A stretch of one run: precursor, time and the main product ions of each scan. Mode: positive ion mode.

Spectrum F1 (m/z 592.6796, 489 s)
592.6738 100
189.0768 10
442.0364 9
87.0583 9
310.3020 8
350.0235 8
548.7254 8
346.7961 7
545.9091 6
406.7387 6

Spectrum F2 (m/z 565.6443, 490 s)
565.6460 100
298.3569 31
313.3705 20
235.1313 19
310.3134 19
226.9434 19
563.6491 19
522.9130 18
80.9480 17
251.9831 15

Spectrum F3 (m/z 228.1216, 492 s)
228.1189 100
200.9688 30
168.1110 12
201.9724 8
186.2110 4

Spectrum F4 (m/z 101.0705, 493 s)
101.0707 100
100.0830 11
101.1399 10
101.2808 5

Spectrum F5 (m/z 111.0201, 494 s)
99.5116 100
111.0192 45
108.5157 27
99.0144 27
109.5197 26
100.5074 20
108.5340 18
100.3092 4

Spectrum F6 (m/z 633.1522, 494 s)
633.1506 100
373.1047 18
299.0822 6
374.1081 6
302.0616 5
358.0620 5
266.9996 4
357.0620 4
371.1105 4
117.0897 4

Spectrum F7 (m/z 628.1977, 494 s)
371.1007 100
355.0771 41
299.0602 32
445.1172 26
266.9995 23
223.0626 21
372.0994 20
281.0494 18
429.0918 17
373.0972 16

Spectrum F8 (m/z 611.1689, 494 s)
371.0988 100
355.0703 97
372.1049 30
224.0647 24
223.0623 22
266.9920 22
322.0736 22
373.1001 21
359.0264 20
281.0503 18

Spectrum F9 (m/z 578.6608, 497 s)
578.6584 100
298.3435 4
378.8667 3
439.9502 3
576.6468 3
273.0082 2
515.7144 2
399.0468 2
515.4825 2
228.1192 2

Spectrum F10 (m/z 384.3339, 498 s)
384.3326 100
358.8068 31
321.3907 25
338.3411 24
380.2452 16
368.0154 12
313.9572 11
114.0749 9
312.8492 5

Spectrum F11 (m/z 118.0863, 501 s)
118.0859 100
90.9351 10

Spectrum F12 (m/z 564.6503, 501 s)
564.6419 100
562.6283 37
282.2831 36
310.3078 25
298.3437 16
328.3446 16
245.0918 14
228.1212 13
311.3169 13
309.3311 10

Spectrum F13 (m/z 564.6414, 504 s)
564.6431 100
310.3108 46
282.2771 23
228.1225 18
281.2947 17
299.3062 15
283.2803 14
299.3548 14
311.3237 14
298.3434 14

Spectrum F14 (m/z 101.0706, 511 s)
101.0711 100
100.1101 28
101.0536 21

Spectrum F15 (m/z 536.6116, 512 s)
536.6104 100
282.2787 20
318.7923 15
297.0857 14
181.8873 13
487.8507 13
126.0730 12
373.2411 11
208.8954 10
471.7743 9

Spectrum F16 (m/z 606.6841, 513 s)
606.6931 100
229.1426 15
603.5049 14
267.8813 13
522.6545 13
377.0881 13
551.6398 12
354.4212 12
266.0546 11
298.3262 11

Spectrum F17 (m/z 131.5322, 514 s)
108.5165 100
117.9622 36
121.9624 32
112.0142 5

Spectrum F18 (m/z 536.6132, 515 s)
536.6180 100
282.2812 42
228.1194 22
347.2022 20
471.7908 19
201.8682 17
398.9571 17
507.8136 13
289.7887 13
369.2716 13

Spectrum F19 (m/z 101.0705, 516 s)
101.0713 100
100.1112 18

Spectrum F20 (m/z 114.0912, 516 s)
114.0905 100
103.9482 8

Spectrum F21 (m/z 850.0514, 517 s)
850.0483 100
807.9911 64
809.0176 54
275.2391 26
287.1870 25
587.5479 25
226.0523 24
261.1723 22
653.4998 21
291.2255 21

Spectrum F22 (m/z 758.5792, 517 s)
184.0721 100
758.5699 35
587.5657 7
756.0325 6
445.1361 6
286.0731 5
233.0015 5
277.9175 5
487.0831 4

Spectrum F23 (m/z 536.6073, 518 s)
536.6130 100
228.1217 45
282.2801 29
489.8019 28
534.5842 23
381.8044 18
477.4056 17
318.7971 15
267.0855 15
453.7841 13

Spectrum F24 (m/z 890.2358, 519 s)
429.0887 100
355.0697 62
356.0611 41
281.0487 39
431.0815 38
300.0683 32
228.1185 28
355.0207 25
266.9940 24
299.0678 21

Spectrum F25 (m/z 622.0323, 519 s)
622.0255 100
290.9366 15
168.9366 12
239.9145 12
393.9730 10
277.1201 10
291.9943 9
212.9157 9
512.9941 9
295.9042 8

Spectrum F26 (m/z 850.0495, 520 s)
807.9997 100
155.9941 24
227.9235 17
604.4844 17
680.4115 15
228.1147 14
219.1578 14
523.7971 14
684.6393 14
663.4229 13

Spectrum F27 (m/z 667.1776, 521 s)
429.0895 100
355.0745 46
430.0860 39
431.0812 32
359.0239 30
299.0696 27
360.0275 23
266.9948 23
341.0351 19
239.0949 18

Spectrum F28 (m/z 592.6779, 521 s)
592.6815 100
327.3407 16
591.0782 9
590.6350 9
310.3060 8
590.4390 8
90.9780 7
419.7511 7
575.5187 7
400.9766 7

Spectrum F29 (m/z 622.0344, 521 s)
622.0330 100
228.1250 35
206.9662 13
245.9373 12
308.9844 12
605.6235 12
327.9632 11
299.1155 11
351.9740 10
413.9893 10

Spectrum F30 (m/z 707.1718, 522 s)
707.1684 100
373.1063 7
225.0570 6
117.1258 6
300.0763 6
447.1194 5
359.0765 5
214.0171 5
357.0723 5
286.0117 4

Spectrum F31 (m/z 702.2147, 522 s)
445.1171 100
299.0545 67
371.1064 65
228.1196 61
372.1045 52
285.0073 51
355.0690 44
373.0930 41
429.0883 40
281.0495 37

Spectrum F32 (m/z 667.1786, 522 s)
429.0938 100
359.0204 28
266.9994 21
301.0628 13
355.0688 13
356.0775 12
468.0569 12
489.0479 11
203.1233 11
625.7964 11

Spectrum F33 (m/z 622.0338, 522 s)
622.0284 100
457.9818 31
228.1163 25
416.9555 14
415.9588 14
539.9966 14
475.9962 13
477.9937 12
496.8882 11
241.2108 11

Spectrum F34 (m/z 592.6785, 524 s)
592.6794 100
115.1100 16
355.0887 11
385.7503 10
295.8988 10
590.5258 10
503.9032 9
300.0656 9
281.0441 8
392.9220 7

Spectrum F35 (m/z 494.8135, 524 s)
228.1254 100
183.8078 89
163.1068 87
213.7963 85
274.8029 80
226.1024 74
408.8052 71
242.8501 71
298.3506 71
98.9799 70

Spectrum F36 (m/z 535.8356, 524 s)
282.2829 100
489.8102 53
274.8084 37
228.1252 36
471.8102 31
318.7872 31
341.9484 28
381.8092 28
284.2926 26
451.2733 26

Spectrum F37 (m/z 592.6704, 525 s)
592.6760 100
228.1220 8
239.2731 7
281.0462 7
226.1009 7
107.0510 6
309.3344 6
387.0042 6
530.9223 5
502.1361 5

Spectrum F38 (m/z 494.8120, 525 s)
257.2484 100
489.8221 70
228.1177 65
260.7920 62
137.1373 47
91.0081 47
186.0674 46
318.8031 45
426.7792 42
405.9507 41

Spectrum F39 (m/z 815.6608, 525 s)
815.6522 100
184.0726 9
227.1414 8
738.0088 8
787.0634 8
674.4142 6
812.6236 6
347.2451 6
197.1555 5
228.1248 5

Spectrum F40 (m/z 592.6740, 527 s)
592.6743 100
217.0809 9
325.1201 9
228.1231 9
310.3109 8
382.9658 7
589.4281 7
502.9444 7
299.0638 6
331.1406 6

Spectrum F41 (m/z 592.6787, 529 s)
592.6727 100
589.3739 12
158.1282 12
228.1214 11
440.0130 10
257.1073 10
320.1104 9
557.9698 9
389.0777 9
267.2751 9

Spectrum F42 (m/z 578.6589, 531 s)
578.6582 100
224.9864 5
296.3405 4
234.0110 3
228.1247 3
206.1394 3
207.0266 3
444.1282 2
256.2779 2
563.4908 2

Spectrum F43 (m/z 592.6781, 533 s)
592.6726 100
375.8012 10
223.0623 10
554.5414 8
309.3285 8
123.0443 7
491.2682 7
381.0261 7
425.2108 7
577.9124 6

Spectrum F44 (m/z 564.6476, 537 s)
564.6437 100
228.1177 39
282.2833 23
310.3061 17
281.2912 11
299.3524 11
311.3138 10
327.3323 9
561.4310 9
562.6212 9

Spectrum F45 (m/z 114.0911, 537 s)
114.0898 100
96.0849 16

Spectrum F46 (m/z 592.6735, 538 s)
592.6734 100
590.3071 13
328.3370 10
96.9193 10
117.0880 9
339.0984 8
250.9628 8
579.1130 8
310.3047 8
355.0681 7

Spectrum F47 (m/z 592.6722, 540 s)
592.6790 100
355.0592 12
589.4127 11
299.0616 10
424.8781 8
590.4362 8
304.8250 8
221.0837 7
270.1310 7
384.9636 7

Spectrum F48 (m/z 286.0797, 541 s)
228.1188 100
284.1447 24
170.0777 24
226.1718 21
262.8875 20
126.9753 19
202.8592 17
116.9612 16
245.8842 15
210.8782 15

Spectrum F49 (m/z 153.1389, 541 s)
153.1380 100
152.1142 40
153.1082 34
151.9429 25
153.0819 4

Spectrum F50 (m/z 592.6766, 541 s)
592.6756 100
355.0713 29
494.9673 17
553.4431 16
173.1514 16
184.9746 15
310.3064 15
488.0134 14
301.0583 13
205.0014 12

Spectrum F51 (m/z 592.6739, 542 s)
592.6753 100
214.1528 13
589.8812 12
350.0140 11
310.3105 11
393.0554 11
188.1533 10
228.1146 9
514.8413 9
553.8682 9

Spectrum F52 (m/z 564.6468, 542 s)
564.6410 100
282.2816 31
228.1147 26
299.3071 24
310.3015 22
298.3398 20
543.8375 14
474.3643 12
236.9623 12
301.1068 11

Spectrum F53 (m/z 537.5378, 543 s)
537.5422 100
282.2791 97
489.8074 65
318.7886 63
228.1197 40
281.2925 28
453.7832 26
471.7912 25
274.7936 22
379.7836 19

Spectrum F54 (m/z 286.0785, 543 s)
228.1238 100
261.8954 30
256.9188 23
80.9445 22
199.8923 17
244.8795 16
284.2903 15
232.8619 15
263.8863 15
205.1732 14

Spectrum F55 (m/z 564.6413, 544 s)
564.6434 100
228.1194 85
310.3104 31
298.3494 19
282.2780 17
140.0682 11
299.3154 11
229.1203 11
281.2949 11
83.0861 11

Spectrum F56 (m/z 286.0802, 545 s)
228.1234 100
262.9031 25
261.8952 25
229.1233 17
85.0990 16
80.9500 16
210.8899 12
233.0145 11
244.0120 11
174.8639 10

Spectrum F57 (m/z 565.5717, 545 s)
228.1185 100
310.3077 52
565.5792 50
282.2778 40
298.3507 30
98.9830 28
99.1161 24
283.2846 24
309.3276 23
281.2831 23

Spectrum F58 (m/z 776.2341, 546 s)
371.1024 100
445.1190 45
355.0670 44
372.1024 34
373.0973 28
429.0873 27
503.1116 25
223.0629 25
446.1182 23
299.0586 21

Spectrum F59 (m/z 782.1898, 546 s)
782.1865 100
373.0969 16
356.0747 11
184.0762 9
371.0982 6
779.2307 6
357.0685 6
344.0280 4
300.0524 4
266.0883 4

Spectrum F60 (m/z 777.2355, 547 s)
371.1000 100
223.0614 91
445.1222 62
372.0982 52
355.0717 46
504.1133 41
373.0967 33
281.0509 33
447.1178 31
446.1167 30

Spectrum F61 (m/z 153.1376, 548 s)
153.1411 100
124.0879 5

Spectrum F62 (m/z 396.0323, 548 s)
228.1187 100
107.0884 26
230.1248 19
394.3463 17
330.2812 16
377.3319 14
271.1385 11
323.2607 8
379.3118 8
354.8869 8

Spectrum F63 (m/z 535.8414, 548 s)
282.2767 100
489.8082 78
363.7867 39
319.7990 35
453.7844 26
283.2797 25
361.8092 23
246.8034 21
228.1210 20
507.8111 19

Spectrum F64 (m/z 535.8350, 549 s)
282.2783 100
489.8042 34
471.7940 30
318.7905 25
299.3026 24
453.7755 23
274.8073 21
363.7886 20
281.3011 20
487.8206 20

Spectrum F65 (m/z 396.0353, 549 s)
228.1166 100
134.0910 25
228.1637 24
229.1183 23
173.0067 22
394.3456 22
354.9900 19
369.1876 19
263.9726 17
137.1250 15

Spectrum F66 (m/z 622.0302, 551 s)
622.0216 100
606.9651 18
540.0047 15
229.1280 14
430.1803 14
256.9909 13
311.9473 13
614.9944 12
247.9323 12
290.9255 11

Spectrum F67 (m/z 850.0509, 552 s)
807.9982 100
850.0460 46
371.0981 40
573.4980 35
322.1824 32
675.9803 29
88.0607 26
397.0013 26
563.9753 22
638.8147 22

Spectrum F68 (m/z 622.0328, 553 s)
622.0333 100
228.1179 15
619.3852 12
287.9495 8
415.9782 7
117.0944 7
177.1595 5
559.0076 5
457.9820 5
485.0244 5

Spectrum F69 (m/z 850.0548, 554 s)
807.9915 100
850.0561 46
383.9640 37
330.8382 29
843.5928 28
113.1332 26
259.0875 26
583.9745 25
435.0103 24
458.9647 21

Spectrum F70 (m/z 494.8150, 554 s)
489.8099 100
274.8008 85
426.8010 61
228.1186 46
318.7883 41
336.8011 35
316.7994 34
493.2204 31
124.0812 30
393.0258 27

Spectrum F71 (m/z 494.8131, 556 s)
228.1288 100
453.7851 93
318.7921 85
309.8164 63
489.8245 61
229.1190 53
228.0157 50
173.0911 49
489.7797 48
381.8112 44

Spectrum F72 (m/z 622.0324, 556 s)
622.0303 100
190.8979 17
356.0420 17
381.9778 15
98.9852 15
413.9664 14
309.0963 14
228.9094 12
269.9352 12
309.3155 11

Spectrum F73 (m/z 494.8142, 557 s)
318.7916 100
228.1224 72
471.7897 52
316.7949 44
463.0063 36
84.0555 35
489.8037 35
291.7821 25
487.7979 25
492.3157 25

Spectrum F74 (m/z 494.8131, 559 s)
318.7881 100
408.7871 70
489.7969 58
361.7986 49
319.8046 46
239.2444 46
358.7860 40
172.1401 39
490.8062 39
349.2230 38

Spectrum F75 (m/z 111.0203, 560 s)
100.0102 100
88.0054 54
111.0223 42

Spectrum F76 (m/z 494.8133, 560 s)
489.8073 100
490.8005 44
318.7841 43
361.7918 42
273.8072 41
408.8372 38
426.7957 37
205.0930 37
228.1208 37
174.8759 36

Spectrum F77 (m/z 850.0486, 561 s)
808.0023 100
117.0923 51
563.9791 33
317.9313 27
642.9128 24
675.9915 22
755.9280 22
101.0925 22
521.0261 22
550.6325 20

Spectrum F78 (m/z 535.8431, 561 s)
489.8056 100
408.8032 50
318.7973 41
363.7839 35
299.3041 33
282.2785 31
491.8013 30
453.7813 30
247.8099 27
336.8004 23

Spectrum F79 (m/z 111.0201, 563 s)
98.9615 100

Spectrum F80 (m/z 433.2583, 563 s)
228.1178 100
229.1182 32
188.0768 29
327.1153 28
190.9107 26
251.9213 25
365.2616 25
228.7947 24
362.0352 22
278.9066 21

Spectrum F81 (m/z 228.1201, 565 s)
228.1196 100
211.1654 12
198.9783 11
97.0997 10
96.0921 8
211.1201 3

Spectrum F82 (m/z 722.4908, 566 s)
663.4509 100
551.3235 50
495.2628 47
327.0806 45
607.3900 43
664.4737 38
685.4406 29
383.1371 28
440.1997 24
439.2088 19

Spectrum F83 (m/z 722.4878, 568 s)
663.4468 100
607.3939 53
664.4650 37
327.0854 37
551.3344 36
175.1330 35
221.0025 27
439.2021 25
383.1305 20
609.3869 19

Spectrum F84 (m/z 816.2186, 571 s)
355.0679 100
356.0673 61
299.0652 58
239.0942 30
429.0845 26
415.0428 22
282.0621 21
373.0748 20
503.1021 19
400.9889 19

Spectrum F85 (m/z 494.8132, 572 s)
489.8087 100
318.7962 74
487.8072 53
363.7856 39
471.8015 36
472.7972 32
270.3062 31
428.0266 29
291.8026 29
231.7833 28

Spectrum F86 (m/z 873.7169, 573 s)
869.7603 100
300.0659 79
409.2619 74
445.2679 63
817.9094 61
371.2339 60
462.1881 60
216.1488 56
600.4619 54
785.5185 53

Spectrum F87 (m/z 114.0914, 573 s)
114.0913 100
86.0575 9

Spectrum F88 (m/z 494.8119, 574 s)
318.7847 100
489.8073 60
426.8015 54
337.8036 41
471.7870 40
188.1134 39
262.8544 39
83.0218 37
260.0410 37
245.7854 36

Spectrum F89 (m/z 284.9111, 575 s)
243.8827 100
228.1203 54
261.8933 45
220.8636 41
263.8922 24
243.1082 22
230.8624 19
215.8876 18
116.9703 17
216.8913 16

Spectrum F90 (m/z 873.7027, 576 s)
873.7004 100
576.3997 6
355.0116 3
601.9605 3
621.4451 3
262.0563 3
231.0711 2
869.7856 2
415.0296 2
294.2087 2

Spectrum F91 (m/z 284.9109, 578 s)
228.1171 100
243.8818 50
263.8897 43
279.8991 42
215.8903 40
245.8888 38
261.8938 35
192.8812 32
233.8980 28
84.0552 23

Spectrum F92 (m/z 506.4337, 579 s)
282.2763 100
469.1850 55
254.2416 54
467.1892 54
447.3965 53
310.3180 46
377.8100 43
463.7947 42
281.3081 39
480.9581 37

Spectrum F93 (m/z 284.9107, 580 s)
261.8918 100
228.1129 43
263.8864 39
279.9103 26
230.8666 25
202.8680 23
243.8747 21
176.8554 17
238.8795 16
233.8815 16

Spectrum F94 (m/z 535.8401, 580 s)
489.8034 100
363.7889 33
282.2753 31
318.7935 26
408.7870 26
471.7969 22
426.8008 21
489.8493 18
487.8041 18
336.8002 15

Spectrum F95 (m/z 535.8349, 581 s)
489.8002 100
471.8076 69
282.2799 59
363.7879 57
381.7968 43
318.7880 38
281.2962 38
215.7898 36
490.8168 33
379.7995 31

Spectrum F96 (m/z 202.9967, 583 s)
197.9919 100
185.1552 38
114.9589 30
136.9755 28
186.1062 28
143.0691 26
179.9846 24
161.9675 21
99.9660 15
163.1151 13

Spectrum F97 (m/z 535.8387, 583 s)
318.7882 100
489.8101 99
282.2806 88
512.8176 68
453.7817 65
274.7997 54
408.7745 43
471.7935 43
273.7957 42
283.2748 32

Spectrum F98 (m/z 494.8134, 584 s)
489.8131 100
489.8531 86
278.8664 55
318.7930 49
447.4645 43
270.2829 41
453.7887 40
181.1239 37
134.0435 37
413.9864 36

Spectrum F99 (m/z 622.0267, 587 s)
622.0323 100
285.8754 31
355.3379 29
287.1088 27
232.0637 24
377.9792 24
580.2441 24
165.0651 23
331.9509 23
248.9895 22

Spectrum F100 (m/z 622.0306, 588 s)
622.0245 100
313.3180 25
184.9571 24
163.9425 22
530.9006 19
188.0045 18
397.0151 18
417.3344 18
560.5605 18
171.0335 17

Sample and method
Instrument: maXis
Run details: run type: blank
Data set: skin swabs
Tags: skin swabs, lesions
Repository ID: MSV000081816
